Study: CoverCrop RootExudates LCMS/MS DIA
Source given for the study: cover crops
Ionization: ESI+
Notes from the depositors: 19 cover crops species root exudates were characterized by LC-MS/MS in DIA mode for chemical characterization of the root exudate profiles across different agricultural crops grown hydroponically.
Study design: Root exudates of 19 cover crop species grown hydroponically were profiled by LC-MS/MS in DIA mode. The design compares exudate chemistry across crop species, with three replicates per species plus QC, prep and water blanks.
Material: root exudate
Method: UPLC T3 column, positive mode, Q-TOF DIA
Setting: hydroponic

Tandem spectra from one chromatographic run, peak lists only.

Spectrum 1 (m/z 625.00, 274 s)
MZ	I(rel)
114.0919	0.198
128.0530	0.109
130.0649	0.330
154.0651	0.193
171.0915	0.255
207.0653	0.151
243.0929	0.107
245.1080	0.121
249.0005	0.135
256.0998	0.261
257.1073	0.808
258.1140	0.511
259.1229	0.537
260.1259	0.105
332.1396	0.191
337.2095	0.275
383.1130	0.098
385.2076	0.118
436.2777	0.111
449.3095	1.000
450.3123	0.262
621.3823	0.118

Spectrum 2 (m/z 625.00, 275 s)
MZ	I(rel)
114.0921	0.112
128.0543	0.093
130.0649	0.264
154.0656	0.172
169.0779	0.081
171.0916	0.203
207.0654	0.111
215.0825	0.074
243.0929	0.085
245.1079	0.097
255.0915	0.075
256.0997	0.217
257.1074	0.695
258.1142	0.427
259.1228	0.452
260.1263	0.085
332.1395	0.165
337.2101	0.124
385.2084	0.144
449.3099	1.000
450.3123	0.241
621.3833	0.134

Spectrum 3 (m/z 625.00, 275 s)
MZ	I(rel)
114.0924	0.085
128.0537	0.094
130.0649	0.298
154.0657	0.191
171.0916	0.239
207.0657	0.117
215.0827	0.085
243.0931	0.102
245.1077	0.115
255.0923	0.087
256.0994	0.237
257.1074	0.784
258.1143	0.487
259.1230	0.520
260.1266	0.102
284.1192	0.128
330.1247	0.108
332.1396	0.171
385.2075	0.220
449.3100	1.000
450.3120	0.234
621.3834	0.189

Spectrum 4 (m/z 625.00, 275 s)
MZ	I(rel)
121.0287	0.098
130.0650	0.378
154.0653	0.224
169.0768	0.115
171.0916	0.296
207.0660	0.132
215.0815	0.114
243.0930	0.124
245.1071	0.155
255.0917	0.112
256.0998	0.318
257.1073	1.000
258.1142	0.625
259.1227	0.663
260.1264	0.133
284.1190	0.245
330.1239	0.185
332.1394	0.245
385.2077	0.385
449.3098	0.854
450.3120	0.199
621.3828	0.270

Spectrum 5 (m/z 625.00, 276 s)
MZ	I(rel)
121.0289	0.138
130.0648	0.377
154.0656	0.216
169.0768	0.121
171.0914	0.322
207.0661	0.151
215.0831	0.132
243.0929	0.121
245.1078	0.139
255.0924	0.112
256.0995	0.300
257.1078	1.000
258.1143	0.609
259.1226	0.649
260.1270	0.130
284.1184	0.308
330.1240	0.272
332.1389	0.223
385.2085	0.518
386.2115	0.107
449.3101	0.432
621.3832	0.294

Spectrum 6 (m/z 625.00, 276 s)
MZ	I(rel)
121.0284	0.201
128.0567	0.166
130.0644	0.392
154.0656	0.258
169.0757	0.141
171.0910	0.321
207.0659	0.179
215.0830	0.148
245.1077	0.159
256.1001	0.312
257.1072	1.000
258.1143	0.631
259.1223	0.646
284.1187	0.571
285.1224	0.152
330.1237	0.486
332.1385	0.237
385.2078	0.793
386.2107	0.154
449.3092	0.213
465.2671	0.182
621.3827	0.358

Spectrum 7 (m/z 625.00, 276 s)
MZ	I(rel)
121.0284	0.200
130.0652	0.286
154.0651	0.166
171.0900	0.254
207.0662	0.166
245.1079	0.124
256.0993	0.247
257.1076	0.721
258.1142	0.440
259.1224	0.462
284.1184	0.704
285.1228	0.182
330.1238	0.633
331.1263	0.144
332.1387	0.154
385.2079	1.000
386.2112	0.203
465.2670	0.263
479.2455	0.150
595.3446	0.170
621.3824	0.398
622.3846	0.126

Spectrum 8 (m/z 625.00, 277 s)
MZ	I(rel)
121.0284	0.192
130.0642	0.203
154.0664	0.121
171.0904	0.163
174.0562	0.121
200.0712	0.113
207.0662	0.154
256.0991	0.128
257.1070	0.422
258.1136	0.248
259.1220	0.260
284.1188	0.610
285.1234	0.174
330.1240	0.535
331.1262	0.129
385.2080	1.000
386.2103	0.188
465.2662	0.293
479.2469	0.183
595.3441	0.167
621.3835	0.495
622.3873	0.151

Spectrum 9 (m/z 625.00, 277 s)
MZ	I(rel)
121.0288	0.255
130.0646	0.168
160.0766	0.142
174.0556	0.170
175.1177	0.137
200.0710	0.213
207.0661	0.182
257.1061	0.278
258.1137	0.179
259.1216	0.179
284.1183	0.476
285.1237	0.169
330.1240	0.428
385.2079	1.000
386.2113	0.196
436.2778	0.135
448.2794	0.148
465.2665	0.328
479.2462	0.259
595.3448	0.186
621.3828	0.863
622.3860	0.281

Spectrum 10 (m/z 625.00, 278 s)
MZ	I(rel)
91.0543	0.125
115.0544	0.119
121.0288	0.246
146.0616	0.114
159.0316	0.172
160.0761	0.119
174.0555	0.211
175.1183	0.115
176.0702	0.115
200.0710	0.250
207.0664	0.187
257.1078	0.118
284.1183	0.222
330.1246	0.228
383.1128	0.130
385.2078	0.594
386.2112	0.112
448.2784	0.207
465.2671	0.269
479.2466	0.316
621.3833	1.000
622.3865	0.311

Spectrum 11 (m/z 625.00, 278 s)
MZ	I(rel)
70.0657	0.275
77.0392	0.178
86.0965	0.150
91.0541	0.255
103.0425	0.153
112.1121	0.163
114.0925	0.158
117.0582	0.156
121.0286	0.435
149.0234	0.139
159.0318	0.302
174.0555	0.379
176.0704	0.178
200.0713	0.352
207.0657	0.211
328.1891	0.147
385.2091	0.302
448.2785	0.226
465.2679	0.311
479.2473	0.340
621.3846	1.000
622.3878	0.309

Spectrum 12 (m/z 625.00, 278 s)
MZ	I(rel)
91.0544	0.159
115.0530	0.168
117.0590	0.186
121.0289	0.520
128.0587	0.236
149.0244	0.157
159.0318	0.328
160.0755	0.155
171.0818	0.164
174.0560	0.394
176.0698	0.173
189.0914	0.178
200.0713	0.418
207.0661	0.263
328.1870	0.231
385.2079	0.173
395.2036	0.185
448.2778	0.182
465.2668	0.411
479.2459	0.363
621.3831	1.000
622.3864	0.315

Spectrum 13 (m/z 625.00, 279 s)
MZ	I(rel)
91.0547	0.160
112.1123	0.175
115.0530	0.152
117.0576	0.143
121.0286	0.666
128.0617	0.195
149.0240	0.137
159.0317	0.230
160.0762	0.153
171.0807	0.168
174.0561	0.293
189.0910	0.211
200.0711	0.379
207.0653	0.236
217.0867	0.154
328.1867	0.328
395.2043	0.219
465.2665	0.539
466.2726	0.139
479.2455	0.287
621.3832	1.000
622.3859	0.322

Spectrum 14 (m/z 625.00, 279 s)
MZ	I(rel)
91.0543	0.125
112.1126	0.179
115.0533	0.122
117.0593	0.171
121.0286	0.586
128.0621	0.171
149.0237	0.148
160.0758	0.151
171.0821	0.180
174.0561	0.163
189.0917	0.203
200.0715	0.317
207.0651	0.188
217.0866	0.123
328.1868	0.383
395.2038	0.199
465.2665	0.422
479.2463	0.226
502.2426	0.143
562.3943	0.158
621.3832	1.000
622.3869	0.314

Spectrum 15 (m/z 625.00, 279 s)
MZ	I(rel)
91.0543	0.121
112.1127	0.212
114.0927	0.109
115.0541	0.123
117.0584	0.178
121.0288	0.428
128.0635	0.117
149.0238	0.197
160.0767	0.150
171.0824	0.128
189.0913	0.138
200.0716	0.335
207.0656	0.204
305.0999	0.126
328.1872	0.400
395.2032	0.181
465.2668	0.361
479.2477	0.200
502.2444	0.235
562.3945	0.202
621.3835	1.000
622.3859	0.313

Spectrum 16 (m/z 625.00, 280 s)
MZ	I(rel)
91.0546	0.133
112.1128	0.230
117.0582	0.223
121.0288	0.231
123.0811	0.118
128.0604	0.128
133.0873	0.132
144.0451	0.128
149.0240	0.241
160.0750	0.156
200.0711	0.461
207.0662	0.234
305.1002	0.178
328.1870	0.435
383.1123	0.124
395.2029	0.161
465.2662	0.403
479.2452	0.225
502.2431	0.267
562.3931	0.276
621.3834	1.000
622.3862	0.323

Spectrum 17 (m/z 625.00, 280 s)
MZ	I(rel)
91.0545	0.167
112.1122	0.248
114.0932	0.160
117.0587	0.265
133.0871	0.191
144.0451	0.173
149.0238	0.278
160.0760	0.197
200.0709	0.562
207.0655	0.259
214.1228	0.171
305.0999	0.181
328.1870	0.454
383.1123	0.172
465.2664	0.655
466.2730	0.161
476.1536	0.151
479.2453	0.328
502.2436	0.272
562.3935	0.371
621.3828	1.000
622.3854	0.308

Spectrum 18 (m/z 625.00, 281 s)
MZ	I(rel)
91.0544	0.179
112.1122	0.189
117.0586	0.237
133.0869	0.266
144.0455	0.222
149.0238	0.277
160.0760	0.219
200.0707	0.440
207.0657	0.264
214.1228	0.342
296.2010	0.231
328.1866	0.326
383.1123	0.177
465.2671	0.952
466.2717	0.217
476.1527	0.159
479.2455	0.486
502.2442	0.186
562.3930	0.458
582.1582	0.254
621.3830	1.000
622.3858	0.298

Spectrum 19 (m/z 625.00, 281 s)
MZ	I(rel)
117.0584	0.186
133.0880	0.228
144.0446	0.243
149.0236	0.243
160.0761	0.259
199.0984	0.197
200.0712	0.267
207.0659	0.292
214.1230	0.524
224.1427	0.261
296.2005	0.366
328.1873	0.267
383.1127	0.212
465.2669	0.962
466.2711	0.217
476.1524	0.185
479.2458	0.632
562.3934	0.692
563.3970	0.207
582.1577	0.396
621.3829	1.000
622.3869	0.326

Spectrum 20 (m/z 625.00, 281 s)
MZ	I(rel)
91.0547	0.153
114.0924	0.183
144.0445	0.217
149.0235	0.175
160.0755	0.235
199.0984	0.203
207.0654	0.241
214.1231	0.620
224.1434	0.235
296.2014	0.396
328.1860	0.201
383.1133	0.175
465.2668	0.713
466.2701	0.159
476.1542	0.168
479.2462	0.546
502.2450	0.145
562.3939	1.000
563.3966	0.314
582.1584	0.287
621.3831	0.742
622.3864	0.229

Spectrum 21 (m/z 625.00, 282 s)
MZ	I(rel)
114.0922	0.153
144.0451	0.178
146.0605	0.146
149.0241	0.135
160.0751	0.209
199.0983	0.180
207.0655	0.170
214.1232	0.502
224.1430	0.115
243.1496	0.169
289.1546	0.295
296.2015	0.303
328.1867	0.119
383.1141	0.124
465.2670	0.488
476.1522	0.130
479.2469	0.382
502.2431	0.139
562.3939	1.000
563.3959	0.286
582.1599	0.126
621.3835	0.334

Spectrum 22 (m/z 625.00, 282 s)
MZ	I(rel)
114.0920	0.171
144.0451	0.198
146.0599	0.178
148.0752	0.128
149.0233	0.174
160.0731	0.250
199.0982	0.188
200.0708	0.132
207.0654	0.179
214.1230	0.501
243.1492	0.358
289.1543	0.629
296.2007	0.316
328.1859	0.131
465.2662	0.556
466.2688	0.130
476.1523	0.226
479.2457	0.329
502.2429	0.185
562.3934	1.000
563.3960	0.283
621.3824	0.168

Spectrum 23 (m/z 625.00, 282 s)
MZ	I(rel)
114.0923	0.166
144.0448	0.200
146.0600	0.208
148.0760	0.183
149.0237	0.193
160.0723	0.376
175.0865	0.186
199.0979	0.200
200.0719	0.251
207.0653	0.176
214.1229	0.500
243.1492	0.582
289.1544	1.000
290.1581	0.184
296.2010	0.320
337.2096	0.146
465.2662	0.547
476.1528	0.347
479.2460	0.244
502.2425	0.177
562.3934	0.741
563.3959	0.218

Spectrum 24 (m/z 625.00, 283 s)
MZ	I(rel)
114.0921	0.132
144.0449	0.124
146.0604	0.166
148.0759	0.160
149.0237	0.141
160.0719	0.331
175.0866	0.184
176.0723	0.134
199.0973	0.149
200.0708	0.235
207.0656	0.114
214.1228	0.349
243.1495	0.607
289.1546	1.000
290.1588	0.193
296.2004	0.204
323.1413	0.148
337.2101	0.122
465.2665	0.278
476.1533	0.197
479.2464	0.126
562.3925	0.321

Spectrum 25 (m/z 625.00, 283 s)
MZ	I(rel)
114.0916	0.094
130.0645	0.108
144.0451	0.100
146.0604	0.160
148.0755	0.162
149.0236	0.115
160.0712	0.297
175.0866	0.167
176.0713	0.132
199.0962	0.126
200.0709	0.232
207.0660	0.098
214.1226	0.289
243.1495	0.617
244.1521	0.098
289.1545	1.000
290.1581	0.186
296.2010	0.177
323.1398	0.208
337.2090	0.120
465.2668	0.130
562.3935	0.199

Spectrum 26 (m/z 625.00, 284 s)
MZ	I(rel)
114.0915	0.123
128.0511	0.110
130.0651	0.122
144.0449	0.114
146.0602	0.204
148.0755	0.174
149.0236	0.118
160.0720	0.308
175.0866	0.169
176.0715	0.134
199.0971	0.162
200.0710	0.334
207.0659	0.109
214.1230	0.410
243.1496	0.606
244.1522	0.094
289.1548	1.000
290.1581	0.177
296.2012	0.261
323.1393	0.327
337.2099	0.194
562.3931	0.243

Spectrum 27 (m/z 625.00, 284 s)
MZ	I(rel)
114.0921	0.214
130.0643	0.219
144.0448	0.223
146.0603	0.304
148.0754	0.197
149.0234	0.175
160.0730	0.322
175.0867	0.164
199.0987	0.372
200.0710	0.609
214.1228	1.000
215.1259	0.176
226.1589	0.163
243.1494	0.549
277.1340	0.175
289.1546	0.976
290.1578	0.167
296.2011	0.656
323.1393	0.740
337.2094	0.312
562.3929	0.600
563.3959	0.169

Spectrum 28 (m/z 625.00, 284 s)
MZ	I(rel)
114.0920	0.156
130.0650	0.205
144.0447	0.255
146.0603	0.199
148.0759	0.136
160.0741	0.188
198.0919	0.159
199.0990	0.352
200.0710	0.568
214.1231	1.000
215.1256	0.162
226.1592	0.162
243.1494	0.198
250.1230	0.163
277.1339	0.216
289.1549	0.353
296.2010	0.639
323.1392	0.844
324.1420	0.177
337.2097	0.153
562.3934	0.551
563.3958	0.159

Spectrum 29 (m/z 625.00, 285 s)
MZ	I(rel)
114.0919	0.127
128.0556	0.135
130.0643	0.212
144.0449	0.438
146.0607	0.154
156.0803	0.146
160.0743	0.171
186.0797	0.136
198.0921	0.134
199.0992	0.316
200.0712	0.787
214.1227	0.854
215.1263	0.144
226.1591	0.253
250.1224	0.177
277.1340	0.245
289.1532	0.175
296.2009	0.555
323.1392	1.000
324.1424	0.208
562.3935	0.499
563.3966	0.141

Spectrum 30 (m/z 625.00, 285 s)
MZ	I(rel)
114.0925	0.121
116.0507	0.120
130.0648	0.216
144.0448	0.602
146.0604	0.125
156.0805	0.153
160.0757	0.175
186.0795	0.120
199.0987	0.188
200.0709	1.000
201.0741	0.134
207.0657	0.122
214.1232	0.588
226.1590	0.276
250.1229	0.163
277.1335	0.214
289.1534	0.135
296.2014	0.369
323.1397	0.859
324.1422	0.176
562.3932	0.446
563.3962	0.128

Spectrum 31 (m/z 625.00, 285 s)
MZ	I(rel)
114.0923	0.114
116.0499	0.102
130.0644	0.146
144.0445	0.518
145.0510	0.118
146.0600	0.110
156.0808	0.150
160.0760	0.168
184.0737	0.123
200.0711	1.000
201.0740	0.133
207.0664	0.152
214.1226	0.279
226.1589	0.202
277.1344	0.128
289.1533	0.149
296.2018	0.190
323.1397	0.508
324.1425	0.098
365.1930	0.121
562.3931	0.417
563.3962	0.120

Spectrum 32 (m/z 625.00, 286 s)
MZ	I(rel)
114.0922	0.136
144.0448	0.470
145.0512	0.119
146.0612	0.131
156.0814	0.155
160.0759	0.208
174.0555	0.119
184.0743	0.218
200.0711	1.000
201.0741	0.135
207.0656	0.188
214.1237	0.161
215.0824	0.143
226.1595	0.163
289.1538	0.245
323.1399	0.281
365.1933	0.147
509.2935	0.148
562.3930	0.587
563.3955	0.181
582.1595	0.168
598.9785	0.137

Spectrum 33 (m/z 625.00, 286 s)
MZ	I(rel)
91.0548	0.154
114.0925	0.232
144.0448	0.385
146.0600	0.182
156.0804	0.176
160.0762	0.321
174.0552	0.183
184.0744	0.272
200.0708	0.817
207.0658	0.258
215.0817	0.207
243.1496	0.161
289.1543	0.296
323.1400	0.160
365.1931	0.186
383.1128	0.181
509.2944	0.288
523.2728	0.190
562.3937	1.000
563.3959	0.288
582.1590	0.303
598.9770	0.186

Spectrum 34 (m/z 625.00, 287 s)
MZ	I(rel)
91.0543	0.133
114.0918	0.184
130.0643	0.138
144.0451	0.214
146.0595	0.148
160.0758	0.245
174.0563	0.153
184.0750	0.169
200.0716	0.325
207.0655	0.237
215.0811	0.158
289.1527	0.162
311.1810	0.133
365.1939	0.141
383.1135	0.163
463.3250	0.132
509.2935	0.339
523.2709	0.199
562.3935	1.000
563.3959	0.285
582.1595	0.193
598.9760	0.193

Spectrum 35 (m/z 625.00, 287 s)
MZ	I(rel)
91.0548	0.095
112.1122	0.088
114.0919	0.144
117.0575	0.087
123.0812	0.108
130.0659	0.111
144.0450	0.166
146.0610	0.097
160.0762	0.231
174.0556	0.100
175.1177	0.087
200.0705	0.106
207.0660	0.190
215.0821	0.109
311.1820	0.113
383.1128	0.131
509.2925	0.241
523.2728	0.198
552.1486	0.101
562.3942	1.000
563.3967	0.313
598.9777	0.154

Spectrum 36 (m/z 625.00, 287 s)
MZ	I(rel)
91.0547	0.070
114.0919	0.090
117.0584	0.085
123.0813	0.071
130.0637	0.067
144.0450	0.114
145.0519	0.073
146.0605	0.071
160.0764	0.172
175.1176	0.068
207.0655	0.121
214.1234	0.070
311.1815	0.076
365.1947	0.067
383.1136	0.082
450.2938	0.070
509.2934	0.147
523.2727	0.169
540.4128	0.070
562.3944	1.000
563.3967	0.280
598.9777	0.097

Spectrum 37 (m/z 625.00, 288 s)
MZ	I(rel)
114.0922	0.088
117.0595	0.093
118.0652	0.069
133.0869	0.056
144.0451	0.078
145.0516	0.055
145.0770	0.073
146.0607	0.055
160.0761	0.157
207.0653	0.100
214.1222	0.059
316.0915	0.067
337.1632	0.055
365.1940	0.058
383.1126	0.064
450.2925	0.088
509.2933	0.119
523.2727	0.141
540.4122	0.077
562.3938	1.000
563.3967	0.325
598.9781	0.085

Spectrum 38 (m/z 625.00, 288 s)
MZ	I(rel)
91.0546	0.061
114.0918	0.074
117.0581	0.081
118.0655	0.154
133.0870	0.068
145.0764	0.175
160.0758	0.133
207.0653	0.084
227.1550	0.093
316.0909	0.083
337.1630	0.056
365.1931	0.062
383.1140	0.058
413.1846	0.057
450.2939	0.111
509.2929	0.142
523.2727	0.126
540.4131	0.080
562.3939	1.000
563.3964	0.306
564.3995	0.057
598.9779	0.073

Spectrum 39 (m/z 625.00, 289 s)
MZ	I(rel)
91.0546	0.117
114.0918	0.100
117.0586	0.134
118.0656	0.618
145.0762	0.695
160.0762	0.202
174.0557	0.129
207.0657	0.115
227.1550	0.379
228.1585	0.094
316.0911	0.088
337.1622	0.083
365.1936	0.108
383.1135	0.078
450.2940	0.210
509.2938	0.241
516.2607	0.082
523.2734	0.147
540.4133	0.080
562.3943	1.000
563.3976	0.302
598.9792	0.112

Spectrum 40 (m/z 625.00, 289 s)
MZ	I(rel)
91.0545	0.155
114.0924	0.112
117.0584	0.146
118.0654	0.835
130.0658	0.069
145.0764	1.000
146.0795	0.082
160.0763	0.199
174.0557	0.137
207.0660	0.130
214.1234	0.069
227.1549	0.528
228.1586	0.127
365.1945	0.115
383.1133	0.080
450.2938	0.255
509.2938	0.265
516.2604	0.122
523.2726	0.128
562.3942	0.679
563.3973	0.212
598.9783	0.109

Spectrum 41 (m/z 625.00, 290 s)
MZ	I(rel)
91.0546	0.141
114.0922	0.099
117.0587	0.123
118.0655	0.862
119.0696	0.075
145.0765	1.000
146.0793	0.098
160.0762	0.140
174.0563	0.093
207.0650	0.092
214.1233	0.067
227.1550	0.531
228.1588	0.122
365.1938	0.087
450.2945	0.303
451.2968	0.065
509.2942	0.227
516.2601	0.144
523.2729	0.100
562.3945	0.412
563.3976	0.118
598.9779	0.094

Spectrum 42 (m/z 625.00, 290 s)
MZ	I(rel)
91.0548	0.125
114.0918	0.076
117.0586	0.095
118.0656	0.848
119.0694	0.074
145.0764	1.000
146.0783	0.102
160.0764	0.096
207.0658	0.075
214.1233	0.075
227.1552	0.535
228.1589	0.127
365.1938	0.064
450.2946	0.313
451.2976	0.073
509.2938	0.233
510.2991	0.055
516.2593	0.128
523.2736	0.083
562.3945	0.280
563.3965	0.086
598.9779	0.073

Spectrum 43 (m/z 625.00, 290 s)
MZ	I(rel)
91.0544	0.121
114.0921	0.068
117.0583	0.105
118.0654	0.866
119.0696	0.079
145.0764	1.000
146.0789	0.107
160.0763	0.083
207.0658	0.063
214.1231	0.098
227.1551	0.542
228.1586	0.119
365.1936	0.070
450.2942	0.284
451.2967	0.061
509.2942	0.267
510.2966	0.061
516.2602	0.094
523.2726	0.094
562.3938	0.314
563.3967	0.098
598.9777	0.064

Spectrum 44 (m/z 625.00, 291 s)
MZ	I(rel)
91.0545	0.117
114.0923	0.077
117.0581	0.118
118.0655	0.835
119.0704	0.070
145.0763	1.000
146.0787	0.094
160.0760	0.111
207.0656	0.075
214.1236	0.106
227.1552	0.548
228.1588	0.112
250.1235	0.075
328.1867	0.079
365.1938	0.115
450.2940	0.242
509.2935	0.303
516.2598	0.074
523.2726	0.135
562.3943	0.453
563.3973	0.146
598.9778	0.087

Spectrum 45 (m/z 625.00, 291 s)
MZ	I(rel)
91.0547	0.153
114.0920	0.118
117.0583	0.190
118.0655	0.864
145.0762	1.000
146.0792	0.094
160.0762	0.225
207.0663	0.151
214.1239	0.116
227.1548	0.547
228.1582	0.126
250.1241	0.126
328.1879	0.160
365.1934	0.219
450.2940	0.247
509.2940	0.399
510.2968	0.093
516.2591	0.105
523.2733	0.256
562.3943	0.843
563.3968	0.255
598.9781	0.139

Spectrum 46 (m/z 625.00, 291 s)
MZ	I(rel)
91.0547	0.118
114.0924	0.126
117.0583	0.170
118.0657	0.438
145.0761	0.521
149.0244	0.094
160.0764	0.236
207.0665	0.170
227.1558	0.270
228.1591	0.080
250.1247	0.091
328.1878	0.190
365.1942	0.252
383.1149	0.091
450.2943	0.200
509.2932	0.362
516.2599	0.117
523.2733	0.271
549.3641	0.081
562.3947	1.000
563.3970	0.287
598.9775	0.162

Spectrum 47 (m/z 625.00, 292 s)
MZ	I(rel)
91.0546	0.104
114.0921	0.154
117.0589	0.172
118.0658	0.187
145.0757	0.213
149.0242	0.130
160.0762	0.234
207.0664	0.191
227.1556	0.119
249.1410	0.117
328.1879	0.192
365.1941	0.279
383.1136	0.094
450.2947	0.260
509.2940	0.470
510.2979	0.103
516.2606	0.178
523.2731	0.300
549.3624	0.118
562.3945	1.000
563.3967	0.307
598.9780	0.210

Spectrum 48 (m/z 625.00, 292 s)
MZ	I(rel)
91.0545	0.130
114.0926	0.232
117.0582	0.202
145.0771	0.130
149.0244	0.210
160.0764	0.351
207.0659	0.306
249.1394	0.193
328.1872	0.207
365.1939	0.454
383.1130	0.136
450.2939	0.535
509.2938	0.789
510.2977	0.203
516.2598	0.399
517.2632	0.136
523.2739	0.400
549.3617	0.173
562.3942	1.000
563.3970	0.294
598.9775	0.320
599.9799	0.145

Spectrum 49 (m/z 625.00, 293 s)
MZ	I(rel)
114.0920	0.283
117.0587	0.296
149.0239	0.284
160.0764	0.451
207.0660	0.394
365.1939	0.663
383.1134	0.168
450.2945	0.929
451.2971	0.192
463.3261	0.226
509.2938	1.000
510.2977	0.227
516.2599	0.580
517.2639	0.189
523.2729	0.407
549.3638	0.199
561.3629	0.247
562.3926	0.622
563.3964	0.175
598.9776	0.421
599.9812	0.205
600.9795	0.173

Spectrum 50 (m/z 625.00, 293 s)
MZ	I(rel)
91.0545	0.157
114.0926	0.252
117.0589	0.265
149.0240	0.296
160.0760	0.405
207.0660	0.367
307.1531	0.162
318.0993	0.171
365.1938	0.658
383.1131	0.154
450.2943	1.000
451.2981	0.246
463.3263	0.262
509.2936	0.812
510.2972	0.169
516.2603	0.371
523.2731	0.385
561.3627	0.229
562.3900	0.245
598.9787	0.402
599.9809	0.177
600.9788	0.160

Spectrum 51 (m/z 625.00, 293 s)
MZ	I(rel)
77.0388	0.112
91.0549	0.122
114.0922	0.229
115.0539	0.115
117.0592	0.172
149.0241	0.323
160.0763	0.260
207.0660	0.309
297.2183	0.118
307.1526	0.131
318.0996	0.176
365.1938	0.470
450.2945	1.000
451.2986	0.251
463.3261	0.236
509.2932	0.432
516.2608	0.145
523.2731	0.241
561.3615	0.122
598.9784	0.329
599.9816	0.154
600.9814	0.136

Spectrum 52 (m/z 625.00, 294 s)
MZ	I(rel)
77.0392	0.078
114.0924	0.193
115.0535	0.086
117.0593	0.100
149.0240	0.291
155.0651	0.081
160.0756	0.144
207.0661	0.242
297.2175	0.123
307.1523	0.074
318.0984	0.153
325.1626	0.076
365.1938	0.237
383.1145	0.086
450.2943	1.000
451.2975	0.238
463.3266	0.199
509.2934	0.150
523.2737	0.128
598.9780	0.236
599.9810	0.110
600.9798	0.096

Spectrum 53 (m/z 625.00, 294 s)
MZ	I(rel)
114.0920	0.150
115.0538	0.055
149.0238	0.195
155.0640	0.084
160.0755	0.077
169.1337	0.055
175.1200	0.054
207.0657	0.187
215.1400	0.057
297.2175	0.099
318.0987	0.108
325.1632	0.054
365.1934	0.114
383.1133	0.058
450.2944	1.000
451.2975	0.234
463.3259	0.158
523.2738	0.054
598.9777	0.174
599.9808	0.081
600.9795	0.070
602.9790	0.056

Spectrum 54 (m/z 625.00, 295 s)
MZ	I(rel)
91.0550	0.048
114.0920	0.143
115.0540	0.052
117.0593	0.047
149.0238	0.161
155.0641	0.099
160.0760	0.075
207.0657	0.176
215.1387	0.045
297.2171	0.085
318.0989	0.072
365.1925	0.083
383.1140	0.052
428.3116	0.051
450.2939	1.000
451.2976	0.244
463.3259	0.142
553.3207	0.045
598.9777	0.165
599.9791	0.080
600.9780	0.071
602.9797	0.053

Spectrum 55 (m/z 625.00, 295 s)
MZ	I(rel)
91.0542	0.062
112.1122	0.060
114.0925	0.154
115.0542	0.061
149.0234	0.135
155.0640	0.159
160.0760	0.099
207.0661	0.219
210.1493	0.062
297.2175	0.062
311.1831	0.063
365.1932	0.092
383.1133	0.065
450.2938	1.000
451.2972	0.241
463.3251	0.162
549.3629	0.073
553.3185	0.065
598.9772	0.211
599.9803	0.101
600.9809	0.090
602.9785	0.064

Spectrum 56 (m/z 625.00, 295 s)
MZ	I(rel)
91.0548	0.110
114.0922	0.206
133.0863	0.112
149.0235	0.164
155.0646	0.331
160.0758	0.147
207.0662	0.364
233.2020	0.146
311.1836	0.107
365.1934	0.173
383.1136	0.117
384.2047	0.138
450.2941	1.000
451.2975	0.217
463.3263	0.182
549.3609	0.190
553.3207	0.168
561.3618	0.101
598.9777	0.368
599.9816	0.181
600.9796	0.154
602.9807	0.123

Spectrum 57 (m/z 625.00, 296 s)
MZ	I(rel)
91.0546	0.240
114.0924	0.419
133.0870	0.294
149.0244	0.266
151.1228	0.291
155.0646	0.724
160.0758	0.313
207.0661	0.624
233.2013	0.383
365.1929	0.375
367.2097	0.249
383.1145	0.260
384.2041	0.301
450.2943	1.000
549.3636	0.436
553.3199	0.426
561.3626	0.261
567.2990	0.252
598.9783	0.742
599.9813	0.384
600.9803	0.347
602.9809	0.272

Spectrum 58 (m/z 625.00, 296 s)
MZ	I(rel)
91.0548	0.382
114.0922	0.523
130.0655	0.320
149.0242	0.323
151.1219	0.319
155.0643	0.685
160.0766	0.503
174.0563	0.322
207.0661	0.807
233.2024	0.541
365.1943	0.465
383.1129	0.324
421.1113	0.335
450.2932	0.473
549.3625	0.594
553.3207	0.501
561.3619	0.318
567.2994	0.456
598.9782	1.000
599.9803	0.482
600.9796	0.416
602.9801	0.324

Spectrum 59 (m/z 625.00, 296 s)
MZ	I(rel)
91.0549	0.409
114.0919	0.583
115.0545	0.372
123.0809	0.356
149.0234	0.390
155.0645	0.505
160.0764	0.574
168.0802	0.343
174.0552	0.404
175.1195	0.338
207.0658	0.954
233.2024	0.476
365.1930	0.573
367.2080	0.482
383.1130	0.386
421.1112	0.461
549.3628	0.640
553.3194	0.626
567.2983	0.680
598.9778	1.000
599.9795	0.449
600.9781	0.438

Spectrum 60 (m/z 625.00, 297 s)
MZ	I(rel)
91.0549	0.497
105.0708	0.325
114.0924	0.665
115.0547	0.387
123.0805	0.383
149.0240	0.537
160.0770	0.636
174.0554	0.395
175.1164	0.334
201.0478	0.345
207.0667	1.000
279.0963	0.390
365.1933	0.637
367.2072	0.436
383.1158	0.504
421.1115	0.518
549.3644	0.504
553.3203	0.841
567.2998	0.753
598.9789	0.817
599.9800	0.356
600.9809	0.365
